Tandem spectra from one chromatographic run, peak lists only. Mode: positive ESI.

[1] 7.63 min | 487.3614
mz=487.363 int=100 / mz=184.072 int=16 / mz=371.265 int=13 / mz=362.257 int=11 / mz=380.272 int=8 / mz=371.771 int=5 / mz=264.267 int=5 / mz=180.957 int=5 / mz=380.776 int=4 / mz=248.149 int=4

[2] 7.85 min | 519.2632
mz=519.262 int=100 / mz=184.071 int=14 / mz=363.174 int=13 / mz=307.108 int=8 / mz=251.048 int=7 / mz=371.766 int=4 / mz=371.261 int=3 / mz=517.341 int=3 / mz=308.110 int=3 / mz=364.172 int=3

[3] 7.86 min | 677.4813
mz=677.486 int=100 / mz=184.074 int=58 / mz=185.077 int=2 / mz=491.372 int=2 / mz=493.391 int=2 / mz=674.449 int=1 / mz=675.438 int=1 / mz=495.397 int=1 / mz=517.396 int=1

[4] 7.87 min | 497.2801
mz=497.280 int=100 / mz=441.218 int=21 / mz=184.074 int=19 / mz=322.351 int=9 / mz=371.269 int=9 / mz=264.269 int=7 / mz=442.222 int=7 / mz=323.353 int=7 / mz=362.259 int=5 / mz=380.274 int=5

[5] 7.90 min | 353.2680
mz=184.074 int=100 / mz=264.269 int=75 / mz=265.270 int=23 / mz=125.000 int=18 / mz=86.097 int=13 / mz=353.263 int=7 / mz=256.266 int=6 / mz=104.108 int=5 / mz=185.074 int=5 / mz=98.983 int=5

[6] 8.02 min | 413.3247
mz=413.326 int=100 / mz=311.295 int=23 / mz=312.296 int=7 / mz=184.071 int=6

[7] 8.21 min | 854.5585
mz=184.073 int=100 / mz=854.556 int=14 / mz=793.468 int=11 / mz=852.538 int=10 / mz=669.471 int=8 / mz=795.480 int=7 / mz=185.077 int=6 / mz=671.492 int=5 / mz=794.471 int=5 / mz=838.561 int=4

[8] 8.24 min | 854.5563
mz=184.073 int=100 / mz=793.467 int=12 / mz=854.558 int=12 / mz=852.542 int=9 / mz=669.472 int=8 / mz=795.486 int=6 / mz=671.490 int=5 / mz=185.077 int=5 / mz=794.468 int=5 / mz=673.516 int=4

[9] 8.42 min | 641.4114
mz=641.411 int=100 / mz=639.396 int=19 / mz=638.387 int=2 / mz=184.073 int=1 / mz=371.267 int=1 / mz=146.983 int=1

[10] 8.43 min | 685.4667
mz=685.469 int=100 / mz=391.244 int=4 / mz=683.455 int=4 / mz=184.074 int=4 / mz=373.236 int=4 / mz=335.221 int=4 / mz=317.210 int=3 / mz=682.447 int=2 / mz=333.208 int=2

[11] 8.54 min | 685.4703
mz=685.468 int=100 / mz=184.075 int=9 / mz=683.430 int=4 / mz=409.262 int=4 / mz=317.210 int=3 / mz=333.200 int=2 / mz=353.230 int=2 / mz=585.375 int=2 / mz=682.454 int=2 / mz=349.197 int=2

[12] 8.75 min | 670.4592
mz=670.461 int=100 / mz=667.447 int=3 / mz=184.073 int=2 / mz=117.092 int=1 / mz=668.439 int=1 / mz=447.292 int=1 / mz=389.251 int=1 / mz=313.202 int=1 / mz=563.383 int=1 / mz=505.339 int=1

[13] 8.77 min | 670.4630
mz=670.461 int=100 / mz=184.074 int=3 / mz=667.452 int=2 / mz=389.253 int=1 / mz=447.296 int=1 / mz=668.451 int=1 / mz=186.073 int=1

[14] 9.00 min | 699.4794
mz=699.481 int=100 / mz=184.074 int=99 / mz=337.275 int=15 / mz=124.999 int=6 / mz=339.286 int=3 / mz=184.027 int=3 / mz=338.276 int=3 / mz=364.259 int=2 / mz=146.984 int=2 / mz=313.278 int=2

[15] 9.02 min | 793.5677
mz=184.074 int=100 / mz=651.539 int=19 / mz=613.485 int=14 / mz=737.477 int=12 / mz=146.982 int=11 / mz=652.541 int=9 / mz=782.573 int=4 / mz=614.487 int=4 / mz=185.077 int=4 / mz=790.574 int=4

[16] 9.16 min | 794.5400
mz=184.074 int=100 / mz=651.539 int=20 / mz=611.469 int=15 / mz=735.463 int=12 / mz=652.542 int=10 / mz=146.982 int=8 / mz=794.536 int=6 / mz=612.471 int=6 / mz=185.077 int=6 / mz=782.572 int=5

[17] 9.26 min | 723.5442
mz=664.473 int=100 / mz=540.480 int=94 / mz=723.547 int=59 / mz=146.982 int=50 / mz=541.481 int=47 / mz=665.476 int=39 / mz=361.276 int=36 / mz=669.450 int=30 / mz=545.454 int=23 / mz=523.475 int=23

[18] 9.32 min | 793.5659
mz=184.074 int=100 / mz=651.539 int=18 / mz=146.982 int=18 / mz=735.464 int=12 / mz=611.469 int=10 / mz=652.543 int=7 / mz=736.468 int=6 / mz=653.552 int=6 / mz=612.468 int=5 / mz=782.574 int=5

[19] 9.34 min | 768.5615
mz=184.074 int=100 / mz=627.539 int=23 / mz=146.982 int=18 / mz=628.544 int=16 / mz=707.502 int=7 / mz=766.578 int=6 / mz=765.517 int=5 / mz=754.543 int=4 / mz=185.078 int=4 / mz=125.000 int=3

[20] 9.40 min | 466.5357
mz=466.539 int=100

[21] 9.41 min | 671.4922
mz=671.490 int=100 / mz=669.116 int=46 / mz=669.451 int=26 / mz=668.787 int=25 / mz=669.779 int=11 / mz=184.075 int=10 / mz=335.220 int=7 / mz=668.458 int=5 / mz=391.244 int=4

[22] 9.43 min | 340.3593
mz=340.360 int=100 / mz=88.076 int=12 / mz=338.338 int=2 / mz=270.316 int=1

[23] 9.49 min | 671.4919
mz=671.490 int=100 / mz=335.220 int=11 / mz=391.247 int=7 / mz=668.776 int=7 / mz=669.115 int=6 / mz=669.479 int=5 / mz=184.072 int=3 / mz=337.277 int=2 / mz=531.360 int=2

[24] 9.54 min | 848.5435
mz=780.557 int=100 / mz=184.074 int=87 / mz=781.558 int=51 / mz=146.982 int=46 / mz=782.571 int=45 / mz=721.482 int=41 / mz=663.497 int=28 / mz=597.489 int=26 / mz=846.571 int=25 / mz=787.492 int=22

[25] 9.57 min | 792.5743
mz=184.073 int=100 / mz=146.982 int=29 / mz=164.008 int=29 / mz=790.542 int=26 / mz=649.521 int=24 / mz=747.497 int=17 / mz=730.492 int=17 / mz=789.567 int=12 / mz=780.558 int=11 / mz=650.521 int=11

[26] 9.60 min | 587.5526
mz=587.552 int=100 / mz=587.432 int=4

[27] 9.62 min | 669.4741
mz=669.473 int=100 / mz=333.205 int=12 / mz=389.229 int=11 / mz=337.270 int=5 / mz=227.131 int=4

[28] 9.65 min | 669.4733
mz=669.475 int=100 / mz=333.204 int=14 / mz=337.275 int=5 / mz=389.235 int=5 / mz=667.455 int=3

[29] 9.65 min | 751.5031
mz=146.981 int=100 / mz=184.074 int=71 / mz=695.470 int=49 / mz=751.499 int=42 / mz=571.474 int=41 / mz=697.479 int=34 / mz=549.490 int=32 / mz=573.488 int=26 / mz=551.506 int=21 / mz=572.477 int=18

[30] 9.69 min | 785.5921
mz=184.074 int=100 / mz=146.982 int=22 / mz=782.570 int=15 / mz=723.497 int=9 / mz=599.504 int=8 / mz=783.575 int=8 / mz=185.077 int=6 / mz=577.521 int=5 / mz=724.500 int=5 / mz=600.507 int=4

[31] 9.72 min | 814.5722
mz=184.073 int=100 / mz=755.502 int=19 / mz=814.575 int=14 / mz=146.982 int=13 / mz=812.524 int=12 / mz=185.077 int=10 / mz=756.505 int=8 / mz=811.602 int=6 / mz=631.517 int=5 / mz=86.098 int=4

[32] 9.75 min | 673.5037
mz=673.506 int=100 / mz=670.474 int=26 / mz=671.485 int=22 / mz=335.219 int=13 / mz=391.245 int=10 / mz=671.432 int=6 / mz=670.415 int=4 / mz=389.233 int=4 / mz=336.224 int=3 / mz=333.203 int=3

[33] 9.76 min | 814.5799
mz=184.074 int=100 / mz=755.503 int=16 / mz=146.981 int=13 / mz=814.574 int=11 / mz=812.522 int=9 / mz=756.507 int=9 / mz=185.076 int=8 / mz=811.602 int=6 / mz=812.614 int=5 / mz=757.511 int=4

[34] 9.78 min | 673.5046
mz=673.507 int=100 / mz=671.486 int=15 / mz=670.483 int=13 / mz=335.222 int=12 / mz=391.254 int=6 / mz=391.219 int=4 / mz=336.231 int=3

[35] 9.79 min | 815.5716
mz=184.074 int=100 / mz=815.567 int=75 / mz=755.503 int=28 / mz=812.525 int=15 / mz=146.982 int=11 / mz=756.506 int=10 / mz=813.529 int=7 / mz=185.075 int=7 / mz=631.511 int=7 / mz=757.514 int=6

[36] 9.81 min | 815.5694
mz=184.074 int=100 / mz=815.570 int=74 / mz=755.503 int=20 / mz=146.982 int=17 / mz=756.508 int=11 / mz=812.523 int=11 / mz=813.520 int=9 / mz=757.515 int=7 / mz=631.508 int=7 / mz=185.076 int=6

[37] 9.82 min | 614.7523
mz=614.749 int=100 / mz=611.938 int=7 / mz=310.312 int=6 / mz=611.403 int=6

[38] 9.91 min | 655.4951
mz=655.495 int=100 / mz=319.228 int=6 / mz=375.252 int=4 / mz=653.482 int=4 / mz=653.683 int=3 / mz=376.255 int=2

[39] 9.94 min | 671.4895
mz=671.490 int=100 / mz=333.206 int=8 / mz=389.233 int=4 / mz=339.289 int=3 / mz=335.221 int=3 / mz=391.249 int=2 / mz=669.462 int=2 / mz=334.209 int=2 / mz=390.228 int=1

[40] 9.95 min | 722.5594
mz=722.559 int=100 / mz=184.073 int=19 / mz=578.526 int=16 / mz=579.525 int=3 / mz=185.077 int=2 / mz=577.524 int=2 / mz=719.507 int=2 / mz=95.086 int=2 / mz=266.252 int=2 / mz=720.558 int=1

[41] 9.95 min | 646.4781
mz=646.478 int=100 / mz=333.204 int=41 / mz=389.231 int=19 / mz=334.208 int=13 / mz=313.276 int=9 / mz=643.451 int=8 / mz=293.217 int=5 / mz=644.094 int=4 / mz=335.212 int=4 / mz=644.513 int=3

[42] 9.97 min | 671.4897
mz=671.490 int=100 / mz=333.205 int=13 / mz=389.232 int=9 / mz=390.237 int=3 / mz=339.293 int=3 / mz=334.212 int=2 / mz=335.217 int=2 / mz=669.479 int=2 / mz=359.221 int=2 / mz=649.104 int=1

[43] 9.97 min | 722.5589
mz=722.559 int=100 / mz=184.073 int=43 / mz=578.524 int=29 / mz=579.534 int=7 / mz=577.529 int=5 / mz=185.077 int=3 / mz=719.507 int=3 / mz=720.006 int=3 / mz=95.088 int=3 / mz=720.563 int=3

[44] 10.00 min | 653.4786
mz=653.479 int=100 / mz=317.210 int=12 / mz=373.237 int=5 / mz=318.214 int=3 / mz=337.281 int=2 / mz=374.243 int=1 / mz=650.441 int=1 / mz=649.759 int=1 / mz=651.459 int=1 / mz=319.223 int=1

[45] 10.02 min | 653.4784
mz=653.478 int=100 / mz=317.209 int=21 / mz=373.236 int=8 / mz=318.215 int=4 / mz=337.277 int=4 / mz=374.242 int=2 / mz=650.449 int=1 / mz=651.445 int=1 / mz=650.113 int=1 / mz=319.218 int=1

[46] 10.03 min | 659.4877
mz=659.489 int=100 / mz=656.493 int=10 / mz=375.217 int=7 / mz=319.190 int=6 / mz=657.483 int=5 / mz=320.867 int=4 / mz=634.102 int=3 / mz=656.930 int=3 / mz=634.432 int=3 / mz=656.402 int=3

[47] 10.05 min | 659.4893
mz=659.490 int=100 / mz=656.495 int=13 / mz=319.190 int=12 / mz=657.502 int=12 / mz=657.172 int=6 / mz=634.425 int=5 / mz=375.221 int=5 / mz=634.102 int=5 / mz=657.436 int=4 / mz=634.781 int=3

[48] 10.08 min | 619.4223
mz=619.417 int=100 / mz=540.013 int=20 / mz=455.987 int=7 / mz=457.982 int=7 / mz=393.968 int=7 / mz=617.461 int=6 / mz=616.575 int=6 / mz=558.015 int=5 / mz=477.983 int=5

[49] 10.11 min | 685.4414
mz=683.131 int=100 / mz=685.438 int=96 / mz=682.794 int=65 / mz=683.464 int=42 / mz=683.798 int=29 / mz=184.073 int=15 / mz=682.512 int=11 / mz=682.693 int=6

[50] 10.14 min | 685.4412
mz=685.441 int=100 / mz=683.130 int=87 / mz=682.795 int=78 / mz=683.467 int=57 / mz=683.801 int=32 / mz=184.074 int=13 / mz=682.457 int=4 / mz=227.956 int=4 / mz=683.380 int=4

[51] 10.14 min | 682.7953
mz=682.794 int=100 / mz=679.483 int=25 / mz=680.495 int=15 / mz=184.075 int=13 / mz=607.392 int=10 / mz=551.344 int=10 / mz=663.452 int=9 / mz=680.559 int=8 / mz=226.952 int=7

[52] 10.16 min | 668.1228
mz=668.120 int=100 / mz=226.953 int=14 / mz=158.964 int=12 / mz=389.232 int=8 / mz=665.495 int=8 / mz=333.204 int=7 / mz=665.446 int=7

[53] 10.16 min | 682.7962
mz=682.798 int=100 / mz=679.502 int=25 / mz=680.495 int=22 / mz=680.570 int=12 / mz=646.175 int=10 / mz=184.072 int=10 / mz=681.194 int=8 / mz=551.337 int=8 / mz=607.389 int=7 / mz=495.262 int=7

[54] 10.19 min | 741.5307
mz=603.539 int=100 / mz=741.534 int=71 / mz=599.503 int=35 / mz=604.543 int=23 / mz=146.983 int=17 / mz=164.007 int=11 / mz=739.512 int=10 / mz=335.225 int=10 / mz=697.487 int=8 / mz=537.486 int=8

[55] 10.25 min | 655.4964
mz=653.448 int=100 / mz=653.781 int=93 / mz=655.495 int=87 / mz=319.225 int=18 / mz=375.253 int=11 / mz=320.227 int=5

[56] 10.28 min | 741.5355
mz=741.531 int=100 / mz=603.539 int=68 / mz=604.543 int=24 / mz=461.290 int=14 / mz=146.982 int=12 / mz=335.218 int=12 / mz=739.502 int=10 / mz=599.507 int=9 / mz=184.072 int=8 / mz=717.498 int=7

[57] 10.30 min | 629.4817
mz=629.478 int=100 / mz=317.211 int=5 / mz=373.234 int=4 / mz=158.964 int=1 / mz=313.280 int=1 / mz=627.534 int=1 / mz=318.212 int=1 / mz=374.257 int=1 / mz=589.451 int=1

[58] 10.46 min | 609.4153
mz=609.416 int=100 / mz=158.965 int=6 / mz=265.962 int=6 / mz=129.986 int=5 / mz=226.955 int=5

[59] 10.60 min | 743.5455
mz=743.547 int=100 / mz=335.222 int=23 / mz=741.522 int=11 / mz=265.963 int=9 / mz=461.294 int=9 / mz=226.950 int=9 / mz=603.539 int=8 / mz=741.453 int=6 / mz=599.507 int=5 / mz=740.514 int=5

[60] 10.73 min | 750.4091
mz=709.384 int=100 / mz=711.382 int=48 / mz=710.387 int=42 / mz=712.386 int=15 / mz=361.276 int=12 / mz=226.950 int=4 / mz=385.278 int=4 / mz=392.291 int=3 / mz=184.072 int=2 / mz=684.541 int=2

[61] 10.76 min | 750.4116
mz=709.383 int=100 / mz=711.385 int=45 / mz=710.386 int=45 / mz=712.385 int=14 / mz=361.273 int=4 / mz=713.390 int=3 / mz=226.948 int=3 / mz=184.075 int=2 / mz=711.287 int=2

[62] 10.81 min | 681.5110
mz=681.510 int=100 / mz=341.210 int=29 / mz=678.131 int=22 / mz=678.462 int=22 / mz=677.798 int=9 / mz=342.216 int=9 / mz=341.304 int=8 / mz=226.950 int=8 / mz=679.465 int=7 / mz=397.236 int=6

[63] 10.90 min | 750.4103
mz=709.384 int=100 / mz=711.383 int=52 / mz=710.388 int=51 / mz=712.387 int=18 / mz=385.274 int=4 / mz=713.390 int=2 / mz=709.265 int=2 / mz=226.951 int=2

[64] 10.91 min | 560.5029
mz=560.506 int=100 / mz=226.956 int=6 / mz=158.965 int=6

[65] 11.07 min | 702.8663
mz=226.952 int=100 / mz=158.965 int=23 / mz=362.928 int=12 / mz=184.073 int=10 / mz=265.967 int=10 / mz=90.976 int=6 / mz=430.913 int=6 / mz=639.503 int=5 / mz=699.530 int=5 / mz=383.316 int=5

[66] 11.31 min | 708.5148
mz=551.330 int=100 / mz=607.392 int=93 / mz=663.457 int=90 / mz=495.267 int=62 / mz=608.397 int=46 / mz=664.460 int=42 / mz=552.337 int=31 / mz=496.272 int=24 / mz=439.202 int=12 / mz=609.403 int=9

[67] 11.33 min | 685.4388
mz=685.439 int=100

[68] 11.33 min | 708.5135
mz=607.392 int=100 / mz=551.331 int=95 / mz=663.457 int=89 / mz=495.267 int=68 / mz=664.461 int=45 / mz=608.397 int=39 / mz=552.335 int=31 / mz=496.272 int=23 / mz=439.204 int=11 / mz=665.461 int=8

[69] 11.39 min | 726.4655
mz=685.438 int=100 / mz=686.441 int=48 / mz=687.445 int=10

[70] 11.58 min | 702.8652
mz=226.951 int=100 / mz=158.963 int=24 / mz=362.929 int=13 / mz=294.937 int=11 / mz=90.978 int=6 / mz=339.290 int=6 / mz=265.964 int=6 / mz=227.953 int=6 / mz=430.920 int=5 / mz=551.324 int=4

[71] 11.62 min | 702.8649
mz=226.951 int=100 / mz=158.963 int=27 / mz=362.928 int=18 / mz=265.961 int=7 / mz=90.977 int=6 / mz=430.915 int=5 / mz=129.989 int=4 / mz=227.954 int=4 / mz=294.940 int=4 / mz=184.075 int=4

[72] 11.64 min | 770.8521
mz=226.951 int=100 / mz=184.073 int=33 / mz=362.926 int=29 / mz=158.965 int=27 / mz=430.915 int=13 / mz=727.467 int=11 / mz=626.522 int=8 / mz=265.959 int=7 / mz=90.976 int=7 / mz=294.939 int=7

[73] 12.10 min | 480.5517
mz=480.553 int=100 / mz=480.479 int=6

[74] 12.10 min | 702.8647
mz=226.951 int=100 / mz=339.287 int=29 / mz=158.963 int=20 / mz=184.074 int=15 / mz=362.930 int=11 / mz=340.290 int=7 / mz=265.257 int=7 / mz=90.977 int=6 / mz=266.284 int=6 / mz=294.943 int=6

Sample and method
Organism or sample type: Mus musculus
Acquired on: impact
Preparation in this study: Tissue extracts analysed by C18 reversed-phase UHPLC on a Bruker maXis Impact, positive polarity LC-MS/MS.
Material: uterus
Method: C18 RP-UHPLC positive maXis Impact
MassIVE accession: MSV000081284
